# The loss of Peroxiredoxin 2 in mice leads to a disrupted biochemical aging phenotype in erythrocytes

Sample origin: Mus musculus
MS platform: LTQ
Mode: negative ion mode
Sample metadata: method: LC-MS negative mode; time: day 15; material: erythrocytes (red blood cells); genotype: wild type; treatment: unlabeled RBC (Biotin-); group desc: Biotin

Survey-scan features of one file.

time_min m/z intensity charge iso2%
0.11 120.3 3.2e3 - -
0.11 250.2 9.8e2 - -
0.14 246.4 1.6e3 - -
0.17 351.5 9.9e2 - -
0.19 328.7 1.3e3 - -
0.19 120.3 2.8e3 - -
0.19 350.6 1.0e3 - -
0.22 111.3 2.6e3 - -
0.22 278.3 9.6e2 - -
0.23 246.9 1.2e3 - -
0.24 316.7 2.4e3 - -
0.27 372.7 1.2e3 - -
0.27 252.5 1.0e3 - -
0.29 328.4 9.4e2 - -
0.30 246.1 1.6e3 - -
0.30 120.3 2.8e3 - -
0.30 286.4 9.9e2 - -
0.31 294.7 1.1e3 - -
0.32 270.5 1.6e3 - -
0.33 206.2 1.2e3 - -
0.34 302.3 9.6e2 - -
0.36 237.1 9.3e2 - -
0.36 252.3 9.5e2 - -
0.37 246.7 1.1e3 - -
0.39 244.2 1.1e3 - -
0.40 286.5 1.4e3 - -
0.41 224.1 1.0e3 - -
0.41 203.9 9.9e2 - -
0.43 216.2 1.3e3 - -
0.43 315.9 9.7e2 - -
0.44 330.0 1.3e3 - -
0.44 300.2 9.8e2 - -
0.46 222.2 1.6e3 - -
0.46 301.0 9.7e2 - -
0.48 350.8 1.1e3 - -
0.50 316.6 2.1e3 - -
0.53 234.6 1.0e3 - -
0.53 342.7 2.0e3 - -
0.53 552.9 1.6e3 - -
0.54 343.0 9.6e2 - -
0.55 796.4 3.1e3 1 -
0.55 568.8 1.8e3 - -
0.55 279.0 1.5e3 - -
0.55 224.1 1.4e3 - -
0.56 805.2 3.6e3 - -
0.56 309.1 3.2e3 1 -
0.56 574.8 1.3e3 - -
0.56 329.7 9.8e2 - -
0.56 397.1 9.7e2 - -
0.56 284.5 2.9e3 - -
0.56 604.8 2.7e3 - -
0.56 388.9 1.9e3 - -
0.56 285.7 1.2e3 - -
0.56 324.8 1.1e3 - -
0.57 432.9 8.3e3 1 -
0.57 275.1 2.9e3 - -
0.57 287.0 2.5e3 - -
0.57 483.0 2.0e3 - -
0.57 299.2 1.8e3 - -
0.57 358.8 1.2e3 - -
0.57 280.3 1.1e3 - -
0.57 556.6 9.3e2 - -
0.58 370.9 5.9e3 - -
0.58 353.0 4.9e3 - -
0.58 579.0 4.0e3 - -
0.58 376.9 3.1e3 - -
0.58 422.1 3.0e3 1 -
0.58 291.1 2.4e3 - -
0.58 302.6 1.3e3 - -
0.58 442.8 1.1e3 - -
0.59 522.1 5.9e3 - -
0.59 261.1 2.2e3 - -
0.59 247.3 1.8e3 - -
0.59 376.3 1.0e3 - -
0.59 169.0 1.0e4 - -
0.59 338.1 5.9e3 - -
0.59 436.8 4.4e3 - -
0.59 260.5 4.4e3 - -
0.59 358.2 1.6e3 - -
0.59 236.1 1.1e3 - -
0.60 558.6 1.1e4 - -
0.60 478.5 7.4e3 - -
0.60 451.8 5.1e3 1 -
0.60 549.8 3.6e3 - -
0.60 650.7 2.2e3 - -
0.60 456.5 1.7e3 - -
0.60 432.2 1.7e3 - -
0.60 202.2 1.7e3 - -
0.60 610.4 1.5e3 - -
0.60 847.6 1.2e3 - -
0.60 632.7 1.2e3 - -
0.60 273.0 1.1e3 - -
0.60 359.0 1.1e3 - -
0.60 631.8 1.1e3 - -
0.60 895.2 9.5e2 - -
0.60 827.6 9.3e2 - -
0.61 117.1 1.3e4 - -
0.61 259.1 1.2e4 - -
0.61 454.7 8.5e3 - -
0.61 229.1 8.1e3 - -
0.61 386.9 7.7e3 - -
0.61 114.4 6.5e3 - -
0.61 243.3 4.8e3 - -
0.61 552.8 3.6e3 - -
0.61 539.7 3.4e3 - -
0.61 334.0 3.2e3 - -
0.61 552.1 2.3e3 - -
0.61 470.8 2.3e3 - -
0.61 200.3 2.2e3 - -
0.61 404.6 2.0e3 - -
0.61 534.8 1.8e3 - -
0.61 643.9 1.7e3 1 -
0.61 237.0 1.3e3 - -
0.61 735.3 1.2e3 - -
0.61 745.4 1.2e3 - -
0.61 860.2 1.1e3 - -
0.61 855.6 1.1e3 - -
0.61 725.0 1.1e3 - -
0.61 828.8 1.0e3 - -
0.61 580.2 9.8e2 - -
0.61 294.9 7.6e3 - -
0.61 484.7 7.0e3 - -
0.61 660.3 5.4e3 - -
0.61 582.6 4.3e3 - -
0.61 333.7 3.5e3 - -
0.61 402.1 3.0e3 - -
0.61 446.9 2.8e3 - -
0.61 839.9 2.6e3 - -
0.61 650.1 2.5e3 - -
0.61 680.5 1.8e3 - -
0.61 502.6 1.6e3 - -
0.61 461.9 1.4e3 - -
0.61 400.8 1.3e3 - -
0.61 486.8 1.2e3 - -
0.61 937.9 1.1e3 - -
0.61 440.0 9.3e2 - -
0.62 392.7 7.3e3 - -
0.62 425.9 3.4e3 - -
0.62 228.1 2.9e3 - -
0.62 588.6 2.8e3 - -
0.62 348.8 2.1e3 - -
0.62 415.0 1.6e3 - -
0.62 733.2 1.3e3 - -
0.62 563.9 1.2e3 - -
0.62 600.2 1.2e3 - -
0.63 701.2 5.2e3 - -
0.63 176.3 4.4e3 - -
0.63 662.7 4.2e3 - -
0.63 531.5 2.5e3 - -
0.63 313.2 1.7e3 - -
0.63 274.0 1.3e3 - -
0.63 808.9 1.2e3 - -
0.63 374.2 1.1e3 - -
0.64 710.8 6.9e3 - -
0.64 424.8 3.8e3 - -
0.64 403.0 3.4e3 - -
0.64 646.8 3.0e3 - -
0.64 344.9 2.3e3 - -
0.64 560.8 1.9e3 - -
0.64 839.1 1.6e3 - -
0.64 324.1 9.5e2 - -
0.64 209.0 9.3e3 - -
0.64 806.6 8.2e3 - -
0.64 306.8 5.6e3 - -
0.64 291.0 4.4e3 - -
0.64 238.0 4.4e3 - -
0.64 293.9 3.3e3 - -
0.64 646.0 2.3e3 - -
0.64 288.1 2.0e3 - -
0.64 236.3 1.9e3 - -
0.64 322.0 1.9e3 - -
0.64 375.5 1.2e3 - -
0.64 312.0 1.2e3 - -
0.64 323.1 1.2e3 - -
0.65 341.8 1.0e4 1 -
0.65 170.0 7.0e3 - -
0.65 673.9 2.9e3 - -
0.65 295.8 2.8e3 - -
0.65 430.2 1.6e3 - -
0.65 234.0 1.3e3 - -
0.66 383.1 1.1e4 - -
0.66 248.6 9.4e3 - -
0.66 131.2 8.2e3 - -
0.66 380.0 6.2e3 - -
0.66 332.1 4.2e3 - -
0.66 178.2 3.9e3 - -
0.66 250.1 3.5e3 - -
0.66 347.1 2.7e3 - -
0.66 274.4 1.3e3 - -
0.66 263.2 1.2e3 - -
0.66 286.1 1.2e3 - -
0.66 148.1 7.6e3 - -
0.66 597.5 4.3e3 - -
0.67 181.1 5.7e3 - -
0.68 425.9 1.3e4 - -
0.68 635.2 1.3e4 - -
0.68 278.9 1.2e4 - -
0.68 511.9 1.2e4 - -
0.68 314.7 1.1e4 - -
0.68 294.7 1.1e4 - -
